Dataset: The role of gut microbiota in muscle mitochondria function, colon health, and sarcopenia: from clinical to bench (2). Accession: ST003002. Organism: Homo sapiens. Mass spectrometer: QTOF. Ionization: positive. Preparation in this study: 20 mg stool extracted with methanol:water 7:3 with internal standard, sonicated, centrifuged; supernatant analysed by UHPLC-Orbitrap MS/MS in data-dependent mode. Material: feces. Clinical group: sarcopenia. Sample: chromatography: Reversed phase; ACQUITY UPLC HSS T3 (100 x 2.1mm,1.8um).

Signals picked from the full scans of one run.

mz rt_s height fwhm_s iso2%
573.3 336 1.3e4 3 7
589.3 336 6.1e3 3 -
515.2 337 7.4e3 3 -
922.0 337 9.1e4 16 -
518.2 338 8.4e4 2 -
517.2 340 8.7e5 10 6
539.2 340 4.2e3 5 -
404.1 344 2.5e3 3 -
587.3 347 3.8e3 4 -
515.2 347 1.1e5 3 -
489.2 348 3.6e3 7 -
603.3 349 4.8e3 2 23
589.3 351 6.9e5 8 7
476.1 353 4.0e3 3 -
922.0 353 8.7e4 2 -
99.0 357 1.0e4 123 -
517.2 360 2.8e5 15 4
573.3 363 6.1e3 3 7
518.2 366 5.1e4 5 -
458.1 368 7.9e3 3 4
499.2 371 3.0e3 4 -
545.3 372 9.9e3 2 6
227.1 373 7.9e4 4 1
87.0 373 3.9e4 4 2
205.1 373 9.6e3 4 -
502.2 374 9.0e4 1 -
501.2 376 5.7e5 8 5
573.3 378 3.8e4 3 5
274.3 378 3.7e4 4 -
318.3 381 3.7e4 3 1
571.3 382 2.4e3 4 -
587.3 383 9.4e4 2 -
362.3 385 4.3e3 4 -
573.3 387 5.4e5 3 6
549.2 387 1.0e4 4 6
418.2 389 2.5e3 4 -
591.3 391 3.2e3 3 -
228.2 398 4.4e3 5 -
501.2 399 1.1e5 13 3
250.2 399 2.7e3 5 -
274.3 399 2.4e3 26 -
517.2 400 3.6e3 31 -
292.2 412 2.5e4 3 2
555.3 414 5.5e3 6 -
319.2 414 6.3e3 3 -
359.2 414 3.0e3 3 -
121.1 415 1.4e4 115 -
558.3 420 2.8e5 2 -
557.3 421 9.1e5 10 7
571.3 425 4.0e4 4 -
593.3 431 4.0e3 3 -
302.3 432 1.7e4 4 -
591.3 432 3.9e3 3 -
346.3 435 5.0e3 4 -
300.3 437 2.5e3 4 -
432.1 439 1.6e4 3 4
454.1 439 2.7e3 3 -
557.3 441 2.4e5 6 -
415.2 441 3.4e3 3 -
286.1 445 1.2e4 2 -
299.3 445 2.7e3 3 -
388.1 446 5.2e4 3 3
410.1 446 1.1e4 3 4
426.1 446 4.5e3 3 10
797.2 446 3.2e3 3 15
405.1 446 3.1e3 3 -
460.1 450 5.7e4 2 3
482.1 450 6.8e3 3 -
498.1 450 2.9e3 2 -
300.3 453 1.7e4 3 -
282.3 453 6.9e3 3 -
675.5 454 3.2e3 3 -
393.3 454 6.1e4 3 1
376.3 454 2.0e4 3 -
398.2 454 1.7e4 3 2
745.4 457 3.8e3 4 11
446.2 457 1.0e5 3 3
468.1 457 8.6e3 3 6
913.3 457 3.7e3 3 16
484.1 458 3.5e3 3 11
858.4 458 5.3e3 2 11
391.3 459 1.9e4 3 -
803.5 459 1.2e4 2 9
413.3 459 5.9e3 3 -
798.6 459 3.0e3 3 -
373.3 459 2.9e3 3 -
437.2 463 1.7e4 3 3
119.1 463 5.9e3 4 -
453.2 463 5.8e3 3 9
281.1 463 2.6e3 4 -
415.2 464 1.1e5 4 2
432.2 464 6.5e4 4 2
302.3 468 5.8e3 4 -
297.2 472 2.5e3 6 -
99.0 472 7.4e3 11 -
99.0 475 7.7e3 3 -
415.2 477 8.0e3 3 -
437.2 477 3.8e3 3 -
440.3 480 3.0e3 6 -
99.0 481 7.0e3 6 -
314.2 485 2.7e3 3 -
415.2 486 3.9e3 4 -
227.1 486 3.7e3 11 -
312.2 488 9.3e3 5 -
440.3 489 7.4e3 3 -
330.3 492 3.0e4 4 2
99.0 493 7.2e3 7 -
374.4 494 9.4e3 3 -
99.0 494 6.6e3 3 -
807.6 497 1.3e5 1 11
892.5 497 2.8e3 5 -
865.5 497 2.5e3 4 -
807.6 498 2.0e5 2 7
785.6 498 1.9e5 4 8
357.3 498 2.9e4 4 2
431.3 498 7.8e3 3 8
415.3 498 6.5e3 3 -
823.5 498 6.1e3 3 13
420.3 502 1.1e4 3 7
312.2 502 6.4e3 3 12
438.4 502 5.5e3 3 8
875.7 502 5.0e3 2 -
419.3 502 3.8e3 3 -
520.3 502 6.2e3 3 -
316.2 504 2.8e3 3 -
99.0 509 6.1e3 4 -
99.0 513 5.8e3 3 -
224.2 513 3.3e3 3 -
395.3 515 2.6e3 3 -
99.0 517 5.5e3 3 -
347.2 518 1.9e4 2 3
223.2 518 1.6e4 3 -
454.3 521 2.2e4 3 2
339.1 521 9.5e3 3 6
476.3 521 5.0e3 4 -
400.3 525 2.6e3 6 -
496.3 527 6.7e3 4 -
424.3 527 5.2e3 6 -
99.0 539 4.1e3 5 -
367.3 541 2.6e3 6 -
922.0 543 5.6e4 33 -
522.4 544 8.6e3 4 -
99.0 549 3.3e3 27 -
501.4 550 6.1e3 3 -
501.4 552 7.5e3 2 -
501.4 555 9.1e3 2 -
443.4 556 1.0e4 7 4
425.3 557 6.0e3 6 -
185.1 558 2.4e3 81 -
227.1 558 4.0e3 82 -
922.0 564 5.3e4 95 -
344.2 565 5.4e3 3 -
335.3 566 1.5e4 2 -
317.2 566 2.6e3 4 -
375.3 567 4.3e4 4 1
353.3 567 4.2e4 4 2
443.4 572 3.1e3 6 -
501.4 573 5.2e3 4 -
399.3 584 2.8e3 2 -
457.3 589 2.7e3 2 -
475.3 589 8.1e3 3 7
283.3 590 7.0e3 4 -
429.3 590 2.6e3 3 -
457.3 595 6.2e3 4 -
417.3 595 4.3e3 5 -
324.3 596 2.7e3 3 -
227.1 596 3.8e3 29 -
443.4 597 6.0e3 6 12
592.3 597 3.5e3 3 -
321.2 605 5.3e3 3 11
468.4 609 2.5e3 6 -
425.3 611 3.5e4 6 -
427.4 612 1.8e4 4 8
165.1 612 1.3e4 5 -
462.4 613 7.8e3 7 -
443.4 613 4.5e4 8 19
501.4 614 6.9e3 5 -
461.4 619 1.4e4 5 -
427.4 622 3.8e3 3 -
600.4 626 2.8e3 9 10
550.3 629 3.6e3 3 11
377.3 633 2.8e3 3 -
443.4 634 5.7e3 15 -
614.5 636 3.0e3 8 -
570.5 640 4.3e3 8 -
526.4 642 5.4e3 9 -
538.4 644 6.4e3 13 -
482.4 644 5.6e3 8 -
461.4 645 8.0e3 4 6
438.4 646 4.4e3 9 -
394.4 647 2.6e3 9 -
417.3 648 3.7e4 3 3
600.4 653 1.4e4 3 6
461.4 659 8.3e3 6 6
443.4 660 4.8e3 8 -
600.4 662 4.6e3 3 9
282.3 662 1.0e4 4 -
499.3 667 4.6e3 7 -
459.3 668 1.2e4 5 -
461.4 672 1.5e4 2 5
